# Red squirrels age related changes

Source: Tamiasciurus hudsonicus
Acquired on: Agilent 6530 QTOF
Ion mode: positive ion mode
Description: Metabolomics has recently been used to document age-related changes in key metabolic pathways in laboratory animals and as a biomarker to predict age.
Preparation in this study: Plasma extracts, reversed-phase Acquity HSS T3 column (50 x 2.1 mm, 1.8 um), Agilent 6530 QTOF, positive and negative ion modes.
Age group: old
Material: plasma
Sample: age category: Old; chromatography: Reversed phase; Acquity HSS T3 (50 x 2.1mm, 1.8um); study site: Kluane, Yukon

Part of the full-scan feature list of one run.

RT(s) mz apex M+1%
1424 740.559 3.0e3 58
1424 941.513 2.9e3 74
1424 828.603 1.8e4 -
1424 854.588 1.3e4 55
1424 851.596 8.6e3 -
1424 814.583 4.2e3 -
1424 843.044 2.9e3 -
1425 870.580 5.0e3 69
1425 817.604 3.3e3 -
1425 454.330 2.9e3 -
1426 370.257 1.3e4 43
1426 379.244 5.4e3 51
1426 370.348 3.1e3 -
1426 431.767 8.0e3 56
1426 891.590 4.9e3 -
1426 902.518 4.0e3 75
1426 770.039 2.9e3 55
1427 641.407 1.8e4 37
1427 497.364 1.1e4 32
1427 820.052 5.0e3 -
1427 770.550 3.2e3 -
1427 890.569 8.5e3 -
1427 927.532 7.6e3 73
1427 880.533 6.1e3 60
1427 427.755 4.7e3 56
1427 428.758 4.0e3 42
1427 453.763 3.6e3 -
1427 885.566 2.8e3 62
1428 816.591 5.3e3 -
1428 892.556 3.1e3 -
1428 385.346 8.2e3 30
1428 174.958 6.6e3 -
1429 829.608 9.0e3 -
1429 743.565 7.9e3 75
1429 625.415 4.8e3 38
1429 731.568 3.4e3 -
1429 868.602 1.3e4 52
1429 855.737 5.3e3 65
1430 99.969 1.9e4 -
1430 671.568 1.5e4 51
1430 896.769 1.3e4 81
1430 917.717 1.2e4 64
1430 673.509 1.1e4 50
1430 872.768 9.2e3 65
1430 653.476 6.8e3 43
1430 159.982 6.3e3 -
1430 935.727 4.3e3 62
1430 176.953 3.7e3 -
1430 98.962 3.7e3 -
1430 135.926 2.8e3 -
1430 776.577 1.8e4 49
1430 140.995 1.6e4 -
1430 141.960 1.3e4 -
1430 830.616 6.2e3 -
1430 924.784 4.5e3 55
1430 138.972 4.2e3 -
1430 155.003 3.3e3 -
1430 900.768 3.3e3 -
1430 677.553 3.1e3 -
1430 205.988 3.1e3 -
1431 182.969 6.5e3 -
1431 821.558 5.7e3 -
1431 812.594 5.1e3 48
1431 133.930 3.5e3 -
1431 872.589 3.2e3 -
1431 874.593 3.2e3 -
1431 654.477 3.1e3 50
1431 810.588 1.2e4 -
1431 788.602 9.4e3 55
1431 852.600 8.2e3 -
1431 169.984 7.0e3 -
1431 126.986 3.6e3 -
1431 122.977 3.0e3 -
1432 364.258 1.5e4 41
1432 849.594 1.4e4 -
1432 101.965 7.7e3 -
1432 440.771 6.3e3 70
1432 142.990 6.2e3 -
1432 784.538 3.9e3 -
1432 892.583 3.4e3 -
1432 831.614 3.3e3 -
1432 741.552 4.5e3 -
1432 432.776 3.7e3 -
1432 147.953 3.6e3 -
1432 113.976 3.6e3 -
1432 764.528 3.5e3 -
1432 393.757 3.4e3 -
1433 719.572 1.1e4 44
1433 836.579 3.6e3 -
1433 481.370 3.2e3 -
1433 453.336 1.4e4 31
1433 899.721 5.1e3 -
1433 657.506 4.6e3 52
1433 923.764 4.2e3 -
1433 919.724 3.4e3 -
1434 727.567 5.8e3 -
1434 728.565 4.5e3 -
1434 169.123 3.3e3 -
1434 189.638 7.6e3 29
1434 516.366 3.6e3 59
1434 601.515 3.5e3 42
1434 819.595 3.4e3 -
1434 790.569 3.2e3 48
1434 815.593 3.1e3 -
1435 620.492 1.9e4 42
1435 754.538 1.9e4 50
1435 839.570 1.8e4 105
1435 849.573 1.8e4 70
1435 585.359 1.2e4 37
1435 566.875 1.1e4 -
1435 578.448 1.1e4 37
1435 649.331 1.0e4 38
1435 322.679 8.6e3 -
1435 575.363 8.6e3 70
1435 631.351 7.3e3 -
1435 74.097 6.5e3 -
1435 313.691 6.4e3 -
1435 442.322 5.8e3 -
1435 434.142 5.2e3 35
1435 524.370 3.9e3 -
1435 294.178 3.5e3 -
1435 343.193 2.9e3 -
1435 849.057 1.4e4 69
1435 841.061 1.3e4 107
1435 323.678 4.6e3 41
1435 688.336 4.0e3 55
1435 848.060 3.7e3 -
1435 379.218 3.7e3 -
1435 979.166 3.5e3 127
1435 642.325 2.8e3 -
1436 788.589 3.6e3 -
1436 971.669 3.2e3 87
1436 674.351 3.0e3 -
1436 963.169 3.1e3 123
1436 537.416 2.9e3 48
1437 815.583 1.6e4 91
1437 558.378 1.5e4 58
1437 825.074 1.2e4 49
1437 567.869 5.3e3 76
1437 386.123 3.2e3 -
1437 915.140 2.9e3 90
1437 986.736 2.8e3 -
1437 672.338 6.3e3 54
1437 846.611 6.1e3 -
1437 550.883 5.9e3 69
1437 627.336 3.7e3 54
1437 915.653 3.2e3 83
1438 752.524 1.3e4 50
1438 633.335 1.1e4 35
1438 615.362 8.4e3 35
1438 314.682 7.4e3 52
1438 431.354 5.5e3 31
1438 590.478 4.2e3 41
1438 562.451 4.0e3 49
1438 315.680 3.7e3 -
1438 794.545 3.3e3 56
1438 742.538 9.6e3 47
1438 626.331 5.4e3 -
1438 384.747 3.5e3 55
1438 305.698 3.2e3 38
1438 700.569 2.9e3 -
1439 750.560 2.9e3 71
1439 804.564 1.4e4 53
1439 715.574 8.1e3 51
1439 768.553 7.2e3 -
1439 726.543 6.0e3 -
1439 787.601 4.2e3 -
1440 814.593 6.0e3 -
1440 820.559 3.2e3 -
1440 173.962 8.2e3 -
1440 159.982 6.3e3 -
1440 176.953 4.7e3 -
1440 144.971 2.8e3 -
1441 142.990 6.5e3 -
1441 829.615 3.9e3 -
1441 896.769 1.2e4 83
1441 127.957 1.1e4 -
1441 409.754 9.5e3 48
1441 702.545 8.4e3 -
1441 369.352 7.1e3 33
1441 174.958 6.9e3 -
1441 923.765 6.9e3 74
1441 133.930 3.7e3 -
1441 143.030 3.6e3 -
1441 935.730 3.4e3 72
1441 919.721 3.3e3 52
1442 186.981 1.8e4 13
1442 671.573 1.1e4 45
1442 872.767 9.6e3 62
1442 101.965 7.2e3 -
1442 672.575 6.2e3 -
1442 844.607 4.6e3 -
1442 900.737 4.5e3 -
1442 138.972 4.0e3 -
1442 724.526 3.5e3 -
1442 147.953 3.2e3 -
1442 214.988 3.1e3 -
1442 881.740 3.0e3 -
1442 99.969 1.8e4 -
1442 140.995 1.6e4 -
